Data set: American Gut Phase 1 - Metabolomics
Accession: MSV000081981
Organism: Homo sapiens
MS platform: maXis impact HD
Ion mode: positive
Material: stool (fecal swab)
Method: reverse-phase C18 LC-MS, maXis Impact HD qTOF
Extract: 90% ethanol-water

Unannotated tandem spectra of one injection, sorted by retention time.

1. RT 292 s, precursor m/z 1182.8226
strong (>30%): 389.269
medium (5-30%): 777.530 390.272 411.250 778.535 371.257
weak (<5%): 353.246 799.510 779.544 412.254

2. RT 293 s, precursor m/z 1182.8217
strong (>30%): 389.269
medium (5-30%): 390.272 777.531 411.251 778.536 371.259
weak (<5%): 353.248 391.276 799.518 372.263

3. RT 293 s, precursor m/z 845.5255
strong (>30%): 389.269
medium (5-30%): 390.272 371.260 391.278
weak (<5%): 353.247 335.238 372.262 177.123 355.263 159.116

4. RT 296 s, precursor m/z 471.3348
strong (>30%): 171.138
medium (5-30%): 453.310 172.142 471.335
weak (<5%): 133.083 454.307 177.108 469.287 89.058 445.230

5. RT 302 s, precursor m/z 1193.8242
strong (>30%): 413.266
medium (5-30%): 803.545 414.270 804.549
weak (<5%): 805.551 415.272 431.276 391.283

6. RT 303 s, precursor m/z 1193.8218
strong (>30%): 413.266
medium (5-30%): 414.269 803.543 804.547
weak (<5%): 805.553 415.271 391.281 431.278 392.286

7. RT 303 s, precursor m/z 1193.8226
strong (>30%): 413.266
medium (5-30%): 803.544 414.270 804.547
weak (<5%): 415.272 805.547 431.276 391.280 373.273

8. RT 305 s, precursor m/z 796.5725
strong (>30%): 391.284 371.257 411.250 406.294 389.268 373.274 355.262 408.309 325.252
medium (5-30%): 413.264

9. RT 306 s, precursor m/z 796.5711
strong (>30%): 411.250 371.257 406.295 389.268
medium (5-30%): 325.252 407.297 412.253 372.260 391.283 373.270

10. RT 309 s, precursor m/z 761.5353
strong (>30%): 373.272 355.262 389.267 371.259
medium (5-30%): 374.279 353.247 390.275 356.266 325.255 335.235

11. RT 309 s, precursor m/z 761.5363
strong (>30%): 355.263 373.272 389.268 371.259
medium (5-30%): 356.269 353.250 374.274 335.235 337.250 199.145

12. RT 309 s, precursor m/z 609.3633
strong (>30%): 255.209 609.366
medium (5-30%): 256.208 449.253 397.302 591.344 273.219 147.115 415.318 159.114

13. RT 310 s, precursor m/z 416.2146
strong (>30%): 119.084
medium (5-30%): 135.077 120.087
weak (<5%): 221.155 355.266 81.068 107.085 356.267 136.083 117.069

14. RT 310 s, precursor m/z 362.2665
strong (>30%): 362.264
medium (5-30%): 360.305 290.917 355.962 96.088 227.147 135.087 231.140 303.160 151.112

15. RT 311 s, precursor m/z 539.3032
strong (>30%): 165.090 245.046
medium (5-30%): 441.337 307.264 459.345 166.092 460.355 442.345 289.251 537.343

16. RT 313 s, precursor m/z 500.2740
strong (>30%): 195.001 500.278
medium (5-30%): 175.148 498.246 461.325 306.283 443.313 123.121 161.129 462.329

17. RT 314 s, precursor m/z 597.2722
strong (>30%): 597.272
medium (5-30%): 311.138 297.123
weak (<5%): 298.127 312.141 209.107 299.136 237.102 210.114 313.152

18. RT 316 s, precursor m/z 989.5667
strong (>30%): 597.272 598.275
medium (5-30%): 311.139 297.123 599.278
weak (<5%): 597.774 357.279 298.126 312.140

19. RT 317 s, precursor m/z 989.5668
strong (>30%): 597.272 598.274
medium (5-30%): 311.139 297.124 599.279
weak (<5%): 597.771 312.142 298.127 357.277

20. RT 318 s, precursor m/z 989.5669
strong (>30%): 597.271 598.275
medium (5-30%): 297.124 311.138 599.278
weak (<5%): 597.774 298.128 312.141

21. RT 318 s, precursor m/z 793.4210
strong (>30%): 597.271 598.274
medium (5-30%): 297.123 311.139 597.774 599.275
weak (<5%): 312.143 298.127 357.278

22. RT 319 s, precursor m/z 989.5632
strong (>30%): 597.272 598.276
medium (5-30%): 297.123 311.139 599.279
weak (<5%): 298.126 312.142 597.772

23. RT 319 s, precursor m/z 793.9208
strong (>30%): 597.273 598.274
medium (5-30%): 297.124 311.138 597.773 599.277
weak (<5%): 312.146 298.125 299.141 313.153

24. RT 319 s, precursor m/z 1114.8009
strong (>30%): 357.279
medium (5-30%): 358.283 410.328 415.282 375.286 785.600 411.331 433.294 722.502 339.267

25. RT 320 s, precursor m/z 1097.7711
strong (>30%): 357.279
medium (5-30%): 358.282 785.594 786.596 375.290
weak (<5%): 359.287 339.269 195.137 376.292 787.604

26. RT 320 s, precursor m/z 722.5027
strong (>30%): 357.279
medium (5-30%): 358.283 410.329 415.280 375.287 339.268 411.330 221.151 195.135 359.286

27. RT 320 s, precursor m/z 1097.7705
strong (>30%): 357.279 785.594
medium (5-30%): 358.281 786.598 375.290 787.599 339.268
weak (<5%): 359.285 376.293 767.581

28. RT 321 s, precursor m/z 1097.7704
strong (>30%): 357.278 785.594
medium (5-30%): 358.281 786.597 375.289 339.268
weak (<5%): 787.597 359.284 215.180 195.138

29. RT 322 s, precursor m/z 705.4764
strong (>30%): 357.278
medium (5-30%): 358.282 355.261 373.273 337.251 375.286 339.269
weak (<5%): 215.180 195.137 356.263

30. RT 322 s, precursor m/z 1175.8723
strong (>30%): 357.279 785.594
medium (5-30%): 358.282 786.597 375.288 783.578 373.273 355.263 339.268 784.581
